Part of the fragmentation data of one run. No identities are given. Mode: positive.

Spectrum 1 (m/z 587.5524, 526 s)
**>33%** 587.5514; 558.0073; 586.0443
**8-33%** 310.3176; 585.0641; 585.3514; 585.4730; 476.1601; 195.1561; 413.9858; 323.1500; 89.0619; 162.9087; 435.2734

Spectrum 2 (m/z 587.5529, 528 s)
**>33%** 587.5496
**8-33%** 411.3620; 281.3049; 492.3427; 310.3199
**<8%** 425.3083; 123.0415; 585.4237; 262.1940; 290.9309; 336.9551; 360.9987; 474.1654; 531.4872

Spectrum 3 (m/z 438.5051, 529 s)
**>33%** 438.5034
**8-33%** 243.2804; 275.1306; 268.1231; 133.0874; 142.0304
**<8%** 435.2717; 436.4518; 214.9867; 228.1869; 425.7771; 175.1118; 422.3759; 436.2105

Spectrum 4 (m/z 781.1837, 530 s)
**>33%** 781.1890
**8-33%** 117.0899; 215.1493; 87.0457; 317.1492; 291.2147; 299.0735; 447.1247; 175.1362; 185.1217; 298.0809; 195.8083; 204.1547; 233.1852

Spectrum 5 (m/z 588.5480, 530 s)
**>33%** 558.0098; 586.0467; 588.5437; 274.9261; 275.0924; 282.2818; 281.3045; 309.3213; 233.1747; 310.3180; 251.0791; 166.1306; 80.9429; 235.1947

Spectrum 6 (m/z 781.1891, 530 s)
**>33%** 781.1844; 175.1381
**8-33%** 299.0627; 371.0982; 360.0378; 117.0882; 118.0924; 273.1859; 340.2419; 99.0811; 233.1722; 297.0860; 355.0685; 359.0344

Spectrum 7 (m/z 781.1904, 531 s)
**>33%** 781.1848; 117.0924
**8-33%** 175.1303; 583.8954; 215.1447; 326.2240; 137.1062; 166.1293; 371.0913; 372.1101; 233.1753; 373.0967; 81.0300; 101.0982

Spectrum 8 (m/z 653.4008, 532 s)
**>33%** 653.4029
**8-33%** 323.0933; 373.2518; 609.2811; 634.6227; 279.0560; 190.8999; 568.3718; 651.4128; 235.0333; 359.2479; 438.7911; 313.1918; 101.0988

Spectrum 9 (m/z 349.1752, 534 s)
**>33%** 347.2172; 345.9971; 204.1125; 98.9843; 89.0571; 190.9056; 333.2066
**8-33%** 205.0540; 135.1164

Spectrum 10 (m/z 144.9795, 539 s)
**>33%** 121.9658
**8-33%** 123.9653; 131.9598; 144.9789
**<8%** 118.0679

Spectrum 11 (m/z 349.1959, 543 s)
**>33%** 347.1764; 211.0948; 91.0500; 243.1196; 174.0789; 179.1071; 333.2826; 99.9876; 142.0138; 282.8783; 216.1087

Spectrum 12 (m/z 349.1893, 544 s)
**>33%** 349.1874
**8-33%** 347.1958; 214.0633
**<8%** 97.1003; 171.1028; 151.1022; 190.1123; 335.2942; 98.9800; 291.2318; 333.1481

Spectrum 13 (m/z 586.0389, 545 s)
**>33%** 417.1644; 186.9683; 584.2233; 558.0184; 157.1213; 370.1491; 584.3492; 413.3994; 418.7819; 582.9703; 349.9669; 543.2681; 453.4444; 238.1019

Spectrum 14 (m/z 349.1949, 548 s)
**>33%** 347.1800; 178.0556; 308.9653; 90.9795; 105.0663; 177.1832

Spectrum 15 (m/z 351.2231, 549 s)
**>33%** 349.1870
**8-33%** 349.1433; 331.1976; 161.1008
**<8%** 339.7594; 109.1012; 234.0752; 199.1494; 333.2089; 236.1962; 277.1721; 286.0795; 148.0499; 223.0118

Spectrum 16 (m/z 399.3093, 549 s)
**>33%** 399.3090
**8-33%** 397.3520; 209.0783; 279.9574
**<8%** 197.0738; 237.1079; 303.2340; 367.0034; 233.0065; 227.1335; 293.1167; 143.0332; 330.9767; 203.0667

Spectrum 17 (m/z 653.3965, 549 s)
**>33%** 651.5468; 323.0915; 409.2014; 279.0551; 651.4100; 536.0190
**8-33%** 101.0694; 283.1101; 325.1664; 641.4335; 329.2273; 429.2701; 108.0849; 373.2482

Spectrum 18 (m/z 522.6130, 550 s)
**>33%** 190.9019; 80.9483; 101.0782; 519.3509; 295.1500; 173.0547; 285.2129; 391.3245; 403.1555; 409.2017; 267.1557; 277.1444; 507.3786; 295.1110

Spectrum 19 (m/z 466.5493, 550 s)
**>33%** 456.3607; 464.5224; 291.1958; 130.0998; 464.4205; 124.0988; 203.0560; 376.2090; 411.0179; 249.1173; 197.0777; 409.2984; 113.0724; 428.4283

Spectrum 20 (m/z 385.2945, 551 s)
**>33%** 385.2927
**8-33%** 383.2738; 338.3315
**<8%** 123.0381; 169.0995; 343.2324; 113.0597; 90.9769; 340.1819; 125.0989; 383.1772; 333.2470; 173.0737; 339.3541

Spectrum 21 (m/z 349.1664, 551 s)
**>33%** 347.1939; 347.1559; 127.1517; 89.0605; 265.1001; 183.1001; 268.1676; 239.0814
**8-33%** 95.0828; 293.1748; 235.0515

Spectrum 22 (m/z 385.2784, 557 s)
**>33%** 383.2773; 179.9916; 198.9913; 383.1683; 97.0997; 129.0496; 338.3467
**8-33%** 93.0688; 137.0595; 149.0958; 161.1311; 383.2120; 383.3548; 253.1109

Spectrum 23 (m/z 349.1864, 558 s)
**>33%** 349.1833
**8-33%** 347.1749
**<8%** 333.2250; 331.1036; 123.0797; 237.1098; 335.3204; 293.1408; 181.0845; 347.2175

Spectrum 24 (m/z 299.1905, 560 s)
**>33%** 283.1790; 109.1035; 254.1844; 113.0593; 240.1640; 239.1510; 253.1389
**8-33%** 244.1514; 129.9706

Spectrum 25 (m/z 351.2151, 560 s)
**>33%** 349.1861; 351.2152
**8-33%** 121.1032
**<8%** 291.1755; 98.9824; 123.0453; 183.0972; 293.1340; 349.0922; 182.9705; 237.1679; 291.2387; 333.1425; 186.1250

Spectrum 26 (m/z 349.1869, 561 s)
**>33%** 349.1835
**<8%** 347.1793; 294.1367; 138.1012; 318.3146; 347.1374; 173.0840; 240.0651; 175.1140; 347.3168; 170.9633

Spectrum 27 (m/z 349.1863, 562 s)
**>33%** 349.1871
**8-33%** 347.1740
**<8%** 289.1624; 216.1046; 101.0632; 237.0957; 203.0453; 258.1501

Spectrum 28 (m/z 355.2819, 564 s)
**>33%** 355.2834
**8-33%** 326.1450
**<8%** 173.0657; 181.1250; 353.2315; 115.0764; 298.1076; 165.0517; 197.0742; 353.1777; 339.2238

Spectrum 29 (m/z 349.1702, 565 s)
**>33%** 98.9845; 163.1159; 347.1758; 190.8903; 117.0884; 347.1244; 264.1263; 333.2061; 227.1862; 237.0908; 82.9444; 186.9988; 333.2800; 347.2151

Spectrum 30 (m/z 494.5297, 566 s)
**>33%** 494.5318
**8-33%** 492.5234; 284.2921; 111.0495; 340.1622; 491.3838; 290.7878; 327.2416; 309.8356; 95.0844; 98.9846; 365.1964; 453.7781; 193.0860

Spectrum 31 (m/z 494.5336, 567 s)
**>33%** 494.5336
**8-33%** 492.5540; 309.0654; 208.8838; 265.7911; 81.0345; 437.2236; 489.8173; 157.0862; 198.1158; 135.0052; 196.8434; 336.8069; 357.3292

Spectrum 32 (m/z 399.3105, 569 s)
**>33%** 399.3081
**<8%** 80.0603; 247.9301; 299.1653; 323.1713; 271.1483; 397.1890; 163.9808; 336.9617; 340.9715; 250.9137; 291.1970; 229.0892; 207.0568

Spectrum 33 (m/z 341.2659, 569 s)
**>33%** 341.2661
**8-33%** 134.0675; 107.9682; 339.3557; 322.3203
**<8%** 234.0366; 175.1468; 283.1718; 184.1351; 339.1845; 339.2865; 148.9559; 80.9463

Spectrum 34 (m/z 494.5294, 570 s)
**>33%** 99.1167; 261.0496; 491.3571; 492.2576; 492.5127; 247.7811; 407.2538; 121.0618; 270.1083; 428.0195; 203.0534; 235.1682; 280.8630; 293.0847

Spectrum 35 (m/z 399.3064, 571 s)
**>33%** 399.3065
**8-33%** 397.3210; 397.1876
**<8%** 397.2693; 203.1122; 358.9877; 368.0078; 135.9700; 115.9575; 134.9761; 189.1712; 326.9892; 269.9360; 337.1503

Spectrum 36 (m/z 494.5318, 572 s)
**>33%** 489.8066; 284.8175; 267.1559; 252.1310; 197.1315; 341.1693; 124.0879; 242.2828; 265.1420; 336.8038; 472.7973; 111.0985; 213.0943; 219.0001

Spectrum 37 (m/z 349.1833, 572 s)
**>33%** 349.1849
**<8%** 287.1632; 347.1839; 116.9717; 116.9971; 139.0740; 180.1478; 292.0554; 115.0750; 184.1318; 333.2042

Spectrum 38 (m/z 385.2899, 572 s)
**>33%** 385.2947
**8-33%** 383.2036; 383.1653
**<8%** 351.2123; 135.1176; 383.2746; 165.0903; 317.1516; 153.0880; 282.0974; 339.1237; 340.3688; 85.1021; 143.9601

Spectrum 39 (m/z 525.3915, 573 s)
**>33%** 522.5972; 523.6008
**8-33%** 525.3936; 190.9003
**<8%** 522.3241; 523.1172; 270.2914; 409.1537; 208.9132; 258.8829; 193.1233; 217.1067; 284.2802; 367.1148

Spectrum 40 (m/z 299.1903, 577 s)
**>33%** 283.1813; 253.1858; 263.2460; 206.2474; 248.9880; 185.1117; 279.2275; 213.0011; 284.1578; 180.0700; 261.1085
**8-33%** 262.8688; 228.8997; 129.0773

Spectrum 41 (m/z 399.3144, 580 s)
**>33%** 373.9673; 357.9885; 101.0596; 163.0723; 243.9317; 155.0211; 177.9864; 328.9771; 351.2437; 149.9806; 206.9720; 282.8444; 327.1494; 367.9915

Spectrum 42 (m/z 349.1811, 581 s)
**>33%** 349.1841
**8-33%** 347.1798
**<8%** 204.0538; 113.0562; 135.9573; 247.0883; 186.0516; 135.0043; 205.0852; 82.9476; 249.1484; 190.8772; 239.0577; 252.1109

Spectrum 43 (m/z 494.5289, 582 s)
**>33%** 494.5308
**8-33%** 98.9841; 153.0040
**<8%** 129.0594; 243.2477; 208.8814; 297.1458; 408.4619; 97.1022; 124.0858; 305.1071; 347.2770; 219.0789; 325.2075

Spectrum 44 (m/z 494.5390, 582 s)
**>33%** 323.1497; 205.0544; 99.0455; 185.0824; 380.3508; 191.8982; 240.2669; 253.1131; 256.2563; 109.0279; 242.2145; 80.9503; 243.2565; 172.1176

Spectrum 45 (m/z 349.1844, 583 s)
**>33%** 349.1856
**8-33%** 347.1729; 347.2097
**<8%** 137.0934; 169.9901; 222.0882; 233.1514; 291.0593; 179.0983; 171.1449; 347.2375; 153.0882; 233.1187; 324.9994

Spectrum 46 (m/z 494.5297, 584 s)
**>33%** 494.5332
**8-33%** 336.8015; 377.2666; 242.2474; 195.1234; 181.1260; 491.2815; 363.7913
**<8%** 141.0493; 217.0876; 359.2056; 409.1816; 207.0997; 319.1630

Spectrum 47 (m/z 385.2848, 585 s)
**>33%** 385.2900
**8-33%** 383.2789; 192.0223; 383.2289
**<8%** 82.9503; 176.9900; 366.2210; 196.0706; 123.0427; 319.9637; 132.9904; 230.8837; 321.3108; 339.3450

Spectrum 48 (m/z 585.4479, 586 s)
**>33%** 585.4473
**8-33%** 583.3104; 558.0106; 233.1853; 173.0797
**<8%** 353.2018; 221.1123; 246.1066; 485.0126; 237.1227; 504.3261; 526.3734; 583.8700; 179.1104

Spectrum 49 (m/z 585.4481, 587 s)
**>33%** 585.4485
**<8%** 209.0742; 282.2783; 205.9815; 251.0832; 253.1178; 558.0186; 180.1144; 165.0966; 213.0571; 154.0803; 393.0511; 117.9646; 340.1418

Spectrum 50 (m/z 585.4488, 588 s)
**>33%** 585.4485
**8-33%** 583.2704
**<8%** 383.1124; 558.0127; 557.9828; 243.1673; 578.3855; 351.9534; 111.0807; 567.9019; 223.9363; 460.8027; 568.9987; 506.2530

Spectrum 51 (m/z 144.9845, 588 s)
**>33%** 121.9657; 144.9825
**8-33%** 131.9616
**<8%** 123.9645; 121.9377; 133.9580; 103.9535; 114.0928; 131.9291; 116.9658

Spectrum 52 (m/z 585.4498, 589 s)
**>33%** 585.4495
**<8%** 529.4032; 558.0120; 295.1648; 249.0826; 113.0601; 195.1054; 583.4034; 178.0945; 531.3931; 559.0150; 203.0497; 132.9814; 213.1587

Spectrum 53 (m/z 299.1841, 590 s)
**>33%** 299.1829
**8-33%** 297.1899
**<8%** 184.0941; 107.0093; 254.9396; 198.9964; 164.9910; 195.0811; 115.9623; 257.0309; 186.9035; 258.2817

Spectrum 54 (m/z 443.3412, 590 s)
**>33%** 441.3206; 400.1605; 205.0814; 123.0804; 441.3492; 179.1441; 294.1325; 365.3883; 265.1463; 181.0874; 233.0485; 226.9025; 408.8874; 195.0976

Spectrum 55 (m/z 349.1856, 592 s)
**>33%** 349.1856
**8-33%** 347.1918
**<8%** 279.9833; 333.1994; 235.1452; 252.8730; 119.9564; 217.0564; 302.8794; 125.0936; 293.1544; 310.9699; 303.0701

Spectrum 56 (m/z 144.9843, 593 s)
**>33%** 121.9665; 144.9842
**8-33%** 131.9614; 123.9660
**<8%** 133.9579; 133.9750; 118.9613; 132.9648; 115.9607

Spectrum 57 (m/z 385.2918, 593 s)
**>33%** 385.2948
**8-33%** 383.2730
**<8%** 309.1638; 125.0237; 153.1283; 251.1281; 378.8781; 80.9483; 343.6798; 183.0572; 191.1064; 254.8447; 82.9434; 135.0860

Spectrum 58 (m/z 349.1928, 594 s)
**>33%** 347.1837; 192.1695; 261.1387; 151.0987; 192.0750; 197.0171; 224.1293; 340.7975; 170.9338; 332.0806; 333.6843

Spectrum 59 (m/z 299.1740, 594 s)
**>33%** 186.9001; 151.0789; 267.1641; 241.1414; 297.1691; 205.1286; 173.0790; 248.9833; 145.0114; 235.8931; 195.1358

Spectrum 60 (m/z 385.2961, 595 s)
**>33%** 383.2714; 383.2304; 123.0438; 338.3486; 255.1276; 137.0588; 189.0163; 311.0544; 198.0839; 325.0063; 99.0444; 137.1302; 361.9355; 237.1023

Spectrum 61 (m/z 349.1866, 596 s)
**>33%** 349.1827
**<8%** 347.1839; 347.2244; 308.1441; 222.0454; 246.9631; 252.1316; 135.0022; 198.1485; 274.1144; 317.2412; 194.9860

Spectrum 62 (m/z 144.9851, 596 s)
**>33%** 121.9663
**8-33%** 144.9819; 131.9618
**<8%** 132.0675

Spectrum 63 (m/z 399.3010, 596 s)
**>33%** 378.0015
**8-33%** 397.3315; 193.0846; 377.0085; 197.0746; 386.9886; 368.9878; 245.9355; 378.9933; 145.9827; 155.1106; 117.9586; 123.0424; 239.1204

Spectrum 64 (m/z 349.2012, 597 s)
**>33%** 347.1828
**8-33%** 230.2025; 203.1161; 293.1676; 123.0808; 345.2111; 305.1652; 194.9890; 347.2531; 223.0914; 237.1152; 271.1714; 291.1648; 331.1921

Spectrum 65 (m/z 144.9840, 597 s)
**>33%** 121.9658
**8-33%** 144.9833; 131.9610
**<8%** 123.9645; 114.9587; 103.9565; 88.0771; 113.0156; 117.9662; 133.9793; 121.9362; 138.9540; 133.9588; 134.9571

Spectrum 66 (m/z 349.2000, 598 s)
**>33%** 347.2022; 347.1789; 333.2029; 233.0847
**8-33%** 183.0930; 237.0680; 211.0562; 273.1434; 113.0607; 162.0493; 331.1820; 265.1084; 289.1272; 322.1577

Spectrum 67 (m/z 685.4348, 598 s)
**>33%** 685.4401
**8-33%** 681.7200; 682.0024; 238.1653
**<8%** 557.2338; 468.0458; 215.1680; 335.0782; 352.9627; 369.2353; 681.4924; 525.8454; 217.0813; 370.8945

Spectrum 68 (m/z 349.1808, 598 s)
**>33%** 327.1558; 347.2414; 347.1902; 331.1983; 347.1415; 221.0746; 303.9424; 333.1601; 216.1049; 219.8601; 195.0993; 330.3154; 332.2055; 331.1280

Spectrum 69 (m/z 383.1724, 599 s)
**>33%** 381.1884; 383.1671; 181.0817; 381.2221; 118.0592; 323.1740; 213.1585; 196.0694; 100.1149; 165.0272; 196.0461; 301.1129; 333.0611; 149.1289

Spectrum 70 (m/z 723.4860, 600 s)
**>33%** 685.4362
**8-33%** 686.4383; 607.3922; 687.4500; 721.4414; 720.8395
**<8%** 267.1238; 720.1679; 720.4136; 663.4672; 160.9847; 721.2294; 414.9629; 495.2568

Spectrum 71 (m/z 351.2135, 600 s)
**>33%** 349.1874; 351.2151
**8-33%** 349.1270; 292.9787
**<8%** 335.1071; 330.8635; 335.2976; 85.1005; 151.0982; 322.7401; 331.2442; 179.1088; 227.0920; 233.1055

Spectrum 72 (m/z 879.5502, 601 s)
**>33%** 217.1041
**8-33%** 649.1202; 876.5927
**<8%** 345.2263; 775.2020; 874.9537; 117.0928; 823.2300; 822.5654; 780.5297; 875.9228; 791.8616; 835.0523; 137.0586

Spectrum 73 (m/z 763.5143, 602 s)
**>33%** 101.0713
**8-33%** 759.5706; 760.4227
**<8%** 740.5272; 760.5464; 540.3603; 694.4477; 760.6420; 293.1904; 760.1790; 760.7772; 447.2988; 180.1043; 363.2089

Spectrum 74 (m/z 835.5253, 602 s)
**>33%** 173.0797
**8-33%** 536.6052; 833.0941; 174.0857; 545.3693; 396.9285; 286.1873; 832.2338; 796.8061; 253.1442; 685.4412
**<8%** 299.1487; 525.0698; 122.0326

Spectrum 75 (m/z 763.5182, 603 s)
**>33%** 101.0716
**8-33%** 761.4930; 395.0164
**<8%** 108.0866; 496.3341; 664.3276; 760.5969; 761.5450; 280.2020; 696.2146; 267.1825; 340.3215; 759.8622; 715.4997

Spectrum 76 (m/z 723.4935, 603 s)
**>33%** 685.4356
**8-33%** 686.4386; 663.4535
**<8%** 495.2675; 439.2019; 664.4534; 551.3341; 607.3926; 687.4391; 721.5031; 665.4642; 383.1429; 327.0852; 440.2054

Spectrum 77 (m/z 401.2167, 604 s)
**>33%** 399.3080
**8-33%** 353.6748; 115.9668; 123.0433; 378.0025; 353.1815; 331.9584; 368.2025; 347.9622; 399.1897; 352.6794; 357.8902; 245.0390
**<8%** 289.1167

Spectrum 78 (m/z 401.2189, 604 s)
**>33%** 399.3085
**8-33%** 378.0024; 352.6769; 353.1798; 387.0086; 368.0029; 377.0087; 177.9829; 115.9673
**<8%** 340.2397; 379.0031; 222.0187; 357.9988; 368.9948

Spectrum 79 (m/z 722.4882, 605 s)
**>33%** 685.4366
**8-33%** 686.4401; 663.4496; 551.3290; 719.4034; 607.3968; 495.2652; 664.4670
**<8%** 439.2072; 552.3294; 720.3987; 719.4830; 720.8251; 383.1448

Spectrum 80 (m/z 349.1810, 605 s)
**>33%** 349.1850
**8-33%** 347.1773
**<8%** 173.0834; 115.9687; 331.1779; 283.9464; 333.3026; 291.1212; 324.1270

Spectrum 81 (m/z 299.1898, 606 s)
**>33%** 299.1872
**8-33%** 297.1742; 90.9827; 160.0169; 235.1453
**<8%** 140.1060; 283.1830; 168.9967; 203.1407; 253.1724; 258.8863; 278.1811; 295.9561; 150.9563

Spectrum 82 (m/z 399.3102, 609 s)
**>33%** 399.3093
**8-33%** 123.0401; 378.0082; 397.1773; 379.0173
**<8%** 368.0196; 243.9317; 336.9609; 80.9484; 389.7094; 117.9594; 206.9730; 163.0711; 397.2928

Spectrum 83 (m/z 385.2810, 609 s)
**>33%** 383.2762; 383.3043; 383.2148
**8-33%** 383.1795; 123.0425; 255.1198; 383.0008; 133.9708; 145.1079; 249.1351; 312.1582; 97.1031; 338.3304; 301.0125

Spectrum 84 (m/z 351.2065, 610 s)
**>33%** 349.1856
**<8%** 268.9029; 333.2044; 349.0587; 95.0846; 349.1233; 233.1128; 307.1619; 120.0829; 236.9380; 349.2520; 123.0808; 165.0913; 193.0864

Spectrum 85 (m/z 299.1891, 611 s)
**>33%** 253.1791; 139.0685; 187.2233; 293.8285; 241.1102; 255.0739; 283.1634; 254.1788; 115.9637; 207.0163; 215.0307; 117.9127; 135.9973; 205.9861

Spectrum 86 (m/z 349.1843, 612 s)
**>33%** 349.1871
**8-33%** 347.1840
**<8%** 333.2093; 288.0930; 267.1261; 293.1373; 347.2218; 217.1184; 147.0141; 167.0714; 314.1526; 215.0112; 347.2743; 222.0536

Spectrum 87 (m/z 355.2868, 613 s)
**>33%** 355.2823
**8-33%** 353.2506; 173.0813
**<8%** 353.1536; 279.1353; 231.0955; 75.0441; 245.1017; 311.1568; 153.0654; 176.0796; 191.1439; 309.1596; 321.1920

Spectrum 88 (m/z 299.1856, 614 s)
**>33%** 299.1866
**8-33%** 283.1725; 187.1286; 253.1782; 133.0893; 238.1771; 284.1867; 255.1237
**<8%** 130.0017; 173.0277; 190.9881; 209.1073

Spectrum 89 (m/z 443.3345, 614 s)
**>33%** 443.3378
**8-33%** 354.1780; 197.0746; 402.8228; 189.0290; 350.2380; 397.8931; 311.1527
**<8%** 149.0595; 441.3195; 123.0447; 175.1530; 440.5008; 203.0491

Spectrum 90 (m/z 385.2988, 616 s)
**>33%** 383.2791; 135.0808; 253.1053; 345.0586; 327.0945; 325.1972
**8-33%** 247.0023; 383.3121; 211.1000; 183.0645; 296.1589; 305.9024; 339.3431; 338.3331

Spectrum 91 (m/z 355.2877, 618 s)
**>33%** 115.9635; 285.1396; 241.0681; 237.1055; 330.9332; 124.0132; 295.1538; 317.2127; 223.0963; 277.1092; 182.0397; 207.1378; 353.2733; 242.8845

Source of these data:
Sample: blank or medium control
